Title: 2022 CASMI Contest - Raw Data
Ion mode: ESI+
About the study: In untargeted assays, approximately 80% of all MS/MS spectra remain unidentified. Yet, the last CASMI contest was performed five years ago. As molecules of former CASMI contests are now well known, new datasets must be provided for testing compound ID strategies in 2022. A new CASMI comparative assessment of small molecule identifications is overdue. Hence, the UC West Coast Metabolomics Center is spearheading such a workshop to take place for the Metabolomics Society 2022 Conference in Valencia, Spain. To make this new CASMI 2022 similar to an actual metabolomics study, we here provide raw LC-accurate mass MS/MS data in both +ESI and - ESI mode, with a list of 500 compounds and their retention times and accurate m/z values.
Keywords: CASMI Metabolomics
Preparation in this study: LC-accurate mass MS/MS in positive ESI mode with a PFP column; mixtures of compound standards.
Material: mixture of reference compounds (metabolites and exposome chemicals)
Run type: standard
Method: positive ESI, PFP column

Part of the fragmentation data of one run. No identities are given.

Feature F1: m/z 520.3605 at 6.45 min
	181.9968|4.2
	197.9319|4.6
	215.1234|10.9
	215.1490|26.0
	216.0706|4.2
	277.2756|3.9
	330.1551|4.1
	394.2850|4.2
	417.2963|4.5
	433.2915|100.0
